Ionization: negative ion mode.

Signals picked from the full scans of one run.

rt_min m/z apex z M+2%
8.08 276.041 2.0e5 - -
8.08 378.998 1.8e5 1 -
8.08 244.058 1.7e5 - -
8.08 350.073 1.7e5 - -
8.08 158.010 1.5e5 - -
8.08 170.994 1.1e5 - -
8.08 131.018 9.3e4 - -
8.08 185.112 9.3e4 - -
8.08 325.042 9.0e4 - -
8.08 258.026 8.6e4 - -
8.08 116.035 8.5e4 - -
8.08 132.030 8.3e4 - -
8.08 432.084 7.6e4 - -
8.08 391.053 7.5e4 - -
8.08 411.060 6.6e4 - -
8.08 318.052 6.6e4 - -
8.08 336.075 6.5e4 - -
8.08 467.085 6.4e4 - -
8.08 339.058 5.9e4 - -
8.08 370.012 5.6e4 - -
8.08 249.062 5.1e4 - -
8.08 377.018 5.0e4 - -
8.08 434.085 4.7e4 - -
8.10 380.065 5.7e5 1 -
8.11 277.038 5.8e5 - -
8.11 166.055 5.5e5 - -
8.11 378.049 3.4e5 1 -
8.11 310.050 2.6e5 - -
8.11 270.946 1.7e5 - -
8.11 359.024 1.6e5 - -
8.11 118.999 1.1e5 - -
8.11 149.034 8.8e4 - -
8.11 360.027 8.7e4 - -
8.11 361.058 7.6e4 - -
8.11 366.074 7.3e4 - -
8.11 354.068 7.0e4 - -
8.11 323.027 6.4e4 - -
8.11 456.975 6.2e4 - -
8.11 349.023 5.9e4 - -
8.11 169.099 5.8e4 - -
8.11 290.057 5.2e4 - -
8.11 374.067 5.1e4 - -
8.11 280.984 5.1e4 - -
8.11 441.016 5.0e4 - -
8.11 326.022 4.9e4 - -
8.13 352.058 6.0e5 - -
8.13 367.070 3.4e5 1 -
8.13 354.058 3.0e5 - -
8.13 272.944 1.4e5 - -
8.13 83.014 5.5e5 - -
8.13 356.056 3.7e5 1 -
8.13 204.999 2.8e5 - -
8.13 202.036 2.5e5 - -
8.13 337.059 2.4e5 - -
8.13 76.970 2.1e5 - -
8.13 289.038 1.9e5 1 -
8.13 248.046 1.8e5 - -
8.13 365.054 1.5e5 - -
8.13 188.020 1.2e5 - -
8.13 331.029 1.1e5 - -
8.13 397.009 1.1e5 - -
8.13 102.028 9.1e4 - -
8.13 396.069 8.1e4 - -
8.13 404.089 6.7e4 - -
8.13 361.070 6.0e4 - -
8.13 224.941 5.7e4 - -
8.13 574.959 5.5e4 - -
8.13 301.038 5.2e4 - -
8.13 336.063 4.8e4 - -
8.16 128.983 6.3e5 - -
8.16 172.950 5.8e5 - -
8.16 350.054 4.4e5 - -
8.16 373.063 4.2e5 - -
8.16 334.059 2.9e5 - -
8.16 405.085 2.2e5 - -
8.16 165.020 1.9e5 - -
8.16 338.078 1.4e5 - -
8.16 291.053 1.4e5 - -
8.16 156.002 1.3e5 - -
8.16 402.108 1.1e5 - -
8.16 86.001 1.1e5 - -
8.16 96.978 1.1e5 - -
8.16 239.004 1.1e5 - -
8.16 279.172 1.0e5 - -
8.16 226.939 9.7e4 - -
8.16 244.027 7.3e4 - -
8.16 348.039 7.0e4 - -
8.16 288.042 6.9e4 - -
8.16 347.043 6.2e4 - -
8.16 348.063 6.2e4 - -
8.16 340.079 6.1e4 - -
8.16 333.063 6.0e4 - -
8.16 294.084 5.7e4 - -
8.16 319.038 5.0e4 - -
8.18 101.004 3.0e5 - -
8.18 351.003 2.4e5 - -
8.18 377.035 1.8e5 - -
8.18 315.034 1.4e5 - -
8.18 395.045 1.2e5 - -
8.18 325.059 1.0e5 - -
8.18 245.115 9.1e4 - -
8.18 387.024 8.9e4 - -
8.18 374.114 8.7e4 - -
8.18 428.981 8.6e4 - -
8.18 420.119 6.9e4 - -
8.18 563.049 5.4e4 - -
8.20 339.075 3.7e5 - -
8.21 263.058 4.0e5 - -
8.21 357.031 2.1e5 - -
8.21 350.042 1.9e5 - -
8.21 418.997 9.4e4 - -
8.21 265.056 8.8e4 - -
8.21 256.236 8.7e4 - -
8.21 307.194 8.1e4 - -
8.21 370.064 7.7e4 - -
8.23 469.030 4.7e5 - -
8.23 157.012 4.0e5 - -
8.23 349.040 3.4e5 - -
8.23 308.067 2.9e5 - -
8.23 278.072 2.7e5 - -
8.23 315.028 2.3e5 - -
8.23 238.978 1.6e5 - -
8.23 332.993 1.6e5 - -
8.23 497.024 1.4e5 - -
8.23 329.073 1.1e5 - -
8.23 439.035 1.1e5 - -
8.23 343.030 1.1e5 - -
8.26 279.033 2.6e5 - -
8.26 278.179 2.4e5 - -
8.26 344.084 1.6e5 - -
8.28 361.959 7.4e4 - -
8.28 211.002 5.2e5 - -
8.28 349.058 2.7e5 - -
8.28 392.065 1.7e5 - -
8.28 318.084 1.7e5 - -
8.30 323.008 3.6e5 - -
8.30 487.040 3.2e5 - -
8.30 541.063 9.3e4 - -
8.30 392.003 6.7e4 - -
8.30 297.018 5.8e4 - -
8.30 363.075 5.0e4 - -
8.31 315.020 5.2e5 - -
8.31 138.038 4.4e5 - -
8.31 460.048 3.1e5 - -
8.31 429.074 3.0e5 1 -
8.31 346.119 2.7e5 - -
8.31 470.031 1.8e5 - -
8.33 321.045 3.8e5 - -
8.33 505.050 2.3e5 - -
8.33 369.014 2.2e5 - -
8.33 74.001 2.1e5 - -
8.33 437.073 1.8e5 - -
8.33 287.039 1.7e5 - -
8.33 326.074 1.7e5 - -
8.33 342.022 1.5e5 - -
8.33 258.026 1.4e5 - -
8.35 280.050 2.2e5 - -
8.35 297.010 8.8e4 - -
8.35 280.040 8.4e4 - -
8.35 296.017 6.0e5 - -
8.35 391.001 5.5e5 - -
8.35 279.078 4.6e5 - -
8.35 321.064 3.3e5 - -
8.35 278.073 2.8e5 - -
8.35 423.075 2.3e5 - -
8.35 309.024 2.0e5 - -
8.35 329.061 1.8e5 - -
8.35 310.067 1.5e5 - -
8.38 229.998 1.7e5 - -
8.38 441.051 1.7e5 - -
8.38 527.032 1.5e5 - -
8.40 135.047 4.9e5 - -
8.40 192.989 4.1e5 - -
8.40 279.173 3.4e5 - -
8.40 317.016 2.0e5 - -
8.40 331.029 1.4e5 - -
8.40 288.976 1.1e5 - -
8.42 347.063 3.5e5 - -
8.43 315.057 5.8e5 1 -
8.43 305.016 5.1e5 - -
8.43 249.026 3.8e5 - -
8.43 339.047 2.2e5 - -
8.43 278.934 2.2e5 - -
8.43 226.939 1.9e5 - -
8.43 224.941 1.4e5 - -
8.43 302.052 1.2e5 - -
8.43 330.022 1.1e5 - -
8.45 158.994 5.9e5 - -
8.45 303.034 3.7e5 - -
8.45 441.035 3.6e5 1 -
8.45 217.036 3.6e5 - -
8.45 319.031 3.1e5 - -
8.45 297.047 2.7e5 - -
8.45 311.062 2.1e5 - -
8.45 330.047 1.9e5 - -
8.45 325.042 1.8e5 - -
8.45 359.024 1.5e5 - -
8.45 335.027 1.5e5 - -
8.45 237.125 1.3e5 - -
8.45 318.036 1.1e5 - -
8.45 285.025 9.8e4 - -
8.48 145.003 6.3e5 - -
8.48 248.974 3.9e5 - -
8.48 305.033 3.0e5 - -
8.48 423.040 1.7e5 - -
8.48 261.025 1.1e5 - -
8.50 290.041 4.2e5 - -
8.50 202.036 2.8e5 - -
8.50 214.013 2.1e5 - -
8.50 121.030 2.0e5 - -
8.50 290.909 1.2e5 - -
8.50 348.066 1.1e5 - -
8.50 376.026 1.1e5 - -
8.53 363.038 3.8e5 - -
8.53 358.016 1.8e5 - -
8.53 305.856 1.1e5 - -
8.53 467.087 9.8e4 - -
8.53 336.035 9.1e4 - -
8.55 312.010 4.6e4 - -
8.55 216.994 5.5e5 - -
8.55 152.996 4.1e5 - -
8.55 196.986 4.0e5 - -
8.55 371.048 3.7e5 - -
8.55 322.047 3.3e5 - -
8.55 161.026 3.2e5 - -
8.55 297.023 2.9e5 - -
8.55 154.993 2.4e5 - -
8.55 299.022 2.3e5 - -
8.55 271.877 2.2e5 - -
8.55 307.031 2.1e5 - -
8.55 362.054 2.0e5 - -
8.55 316.037 2.0e5 - -
8.55 334.059 1.9e5 - -
8.55 344.032 1.8e5 - -
8.55 247.047 1.5e5 - -
8.55 311.052 1.5e5 - -
8.55 361.040 1.5e5 - -
8.55 302.052 1.3e5 - -
8.55 402.108 1.2e5 - -
8.58 127.004 6.3e5 - -
8.58 244.023 6.1e5 - -
8.58 148.022 5.9e5 - -
8.58 228.010 4.1e5 - -
8.58 345.028 3.6e5 - -
8.58 202.973 3.5e5 - -
8.58 215.033 3.5e5 - -
8.58 86.001 3.4e5 - -
8.58 124.988 3.1e5 - -
8.58 222.992 2.8e5 - -
8.58 84.009 1.8e5 - -
8.58 246.057 1.8e5 - -
8.58 248.055 1.8e5 - -
8.58 408.048 1.5e5 - -
8.58 364.107 1.4e5 - -
8.58 353.072 1.3e5 - -
8.58 397.044 1.0e5 - -
8.59 329.015 4.7e4 - -
8.60 228.999 6.4e5 - -
8.60 390.037 5.7e5 - -
8.60 72.993 4.2e5 - -
8.60 269.879 3.1e5 - -
8.60 132.868 2.6e5 - -
8.60 246.026 2.1e5 - -
8.60 246.020 1.6e5 - -
8.60 405.030 1.4e5 - -
8.60 406.044 1.1e5 - -
8.60 343.029 9.9e4 - -
8.60 261.025 9.5e4 - -
8.60 558.031 9.4e4 1 -
8.62 278.929 1.9e5 - -
8.62 594.115 5.1e4 - -
8.62 367.016 1.9e5 - -
8.62 435.059 1.2e5 - -
8.62 623.055 9.4e4 - -
8.62 330.047 9.2e4 - -
8.62 323.079 8.5e4 - -
8.62 276.045 8.3e4 - -
8.65 144.965 6.8e5 - -
8.65 350.054 3.3e5 - -
8.65 318.064 2.4e5 1 -
8.65 325.042 2.2e5 - -
8.65 279.179 2.0e5 - -
8.65 278.925 1.4e5 - -
8.65 278.932 1.4e5 - -
8.65 73.029 1.2e5 - -
8.65 364.041 9.9e4 - -
8.65 227.016 9.2e4 - -
8.65 393.038 8.1e4 - -
8.65 442.073 8.0e4 - -
8.65 387.024 7.7e4 - -
8.65 373.063 7.5e4 - -
8.65 320.033 6.8e4 - -
8.65 278.088 6.2e4 - -
8.67 391.002 2.3e5 - -
8.67 336.047 5.3e5 - -
8.67 323.062 4.6e5 - -
8.67 163.074 4.4e5 - -
8.67 279.066 3.3e5 - -
8.67 123.061 2.7e5 - -
8.67 134.046 2.0e5 - -
8.67 321.028 1.7e5 1 -
8.67 369.014 1.6e5 - -
8.67 279.074 1.6e5 - -
8.67 231.051 1.5e5 - -
8.67 341.019 1.4e5 - -
8.67 135.013 1.3e5 - -
8.67 135.045 1.3e5 - -
8.67 200.020 1.2e5 - -
8.67 357.031 1.2e5 - -
8.67 269.053 1.2e5 - -
8.67 362.042 1.1e5 - -
8.67 361.058 9.6e4 - -
8.67 287.039 9.3e4 - -
8.67 332.044 8.8e4 - -
8.67 317.068 8.4e4 - -
8.67 278.180 8.2e4 - -
8.67 605.041 7.3e4 - -
8.67 279.082 7.1e4 - -
8.67 288.975 6.8e4 - -
8.67 277.145 6.5e4 - -
8.67 411.060 5.8e4 - -
8.67 416.069 5.7e4 - -
8.67 329.063 5.2e4 - -
8.67 244.986 5.1e4 - -
8.67 244.047 5.1e4 - -
8.67 501.128 4.8e4 - -
8.70 154.062 3.8e5 - -
8.70 271.067 2.0e5 - -
8.70 175.013 1.9e5 - -
8.70 114.020 1.9e5 - -
8.70 201.052 1.6e5 - -
8.70 192.989 1.4e5 - -
8.70 129.056 1.3e5 - -
8.70 431.050 7.8e4 - -
8.70 335.060 7.2e4 - -
8.70 351.003 7.0e4 - -
8.70 293.076 6.1e4 - -
8.70 357.058 5.7e4 - -
8.70 401.110 5.3e4 - -
8.70 304.037 5.3e4 - -
8.70 304.048 4.7e4 - -
8.70 428.980 4.6e4 - -
8.72 305.052 1.8e5 - -
8.72 239.004 1.8e5 - -
8.72 98.025 1.4e5 - -
8.72 118.023 1.0e5 - -
8.72 408.096 9.5e4 - -
8.72 326.073 6.7e4 - -
8.72 564.961 5.2e4 - -
8.75 179.020 2.1e5 - -
8.75 466.134 1.8e5 - -
8.75 145.031 1.4e5 - -
8.75 118.015 1.3e5 - -
8.75 179.056 1.2e5 - -
8.75 154.015 1.2e5 - -
8.75 135.945 1.2e5 - -
8.75 143.035 1.1e5 - -
8.75 112.999 1.0e5 - -
8.75 440.073 9.7e4 - -
8.75 83.025 7.8e4 - -
8.75 227.202 7.2e4 - -
8.75 322.059 6.3e4 - -
8.75 424.063 5.2e4 - -
8.77 294.070 1.6e5 - -
8.77 402.118 1.1e5 - -
8.77 316.117 6.5e4 - -
8.77 320.063 6.0e4 - -
8.77 144.969 5.3e5 - -
8.77 292.073 5.1e5 - -
8.77 135.026 5.0e5 - -
8.77 110.025 4.6e5 - -
8.77 308.099 4.1e5 1 -
8.77 242.080 4.1e5 - -
8.77 441.070 3.9e5 - -
8.77 128.983 2.5e5 - -
8.77 392.133 2.4e5 1 -
8.77 304.068 1.5e5 - -
8.77 172.025 1.5e5 - -
8.77 277.057 1.5e5 - -
8.77 440.153 1.4e5 1 -
8.77 116.035 1.1e5 - -
8.77 115.040 8.5e4 - -
8.77 293.176 8.2e4 - -
8.77 279.173 7.6e4 - -
8.77 324.066 7.1e4 - -
8.77 96.009 6.4e4 - -
8.77 373.063 6.3e4 - -
8.77 391.089 6.2e4 - -
8.77 364.119 5.4e4 - -
8.77 422.144 5.4e4 - -
8.77 207.051 4.9e4 - -
8.77 234.031 4.8e4 - -
8.77 446.991 4.7e4 - -
8.79 367.070 1.5e5 1 -
8.80 92.048 2.6e5 - -
8.80 256.096 2.4e5 - -
8.80 448.123 2.2e5 1 -
8.80 197.022 1.9e5 - -
8.80 177.041 1.8e5 - -
8.80 341.073 1.6e5 1 -
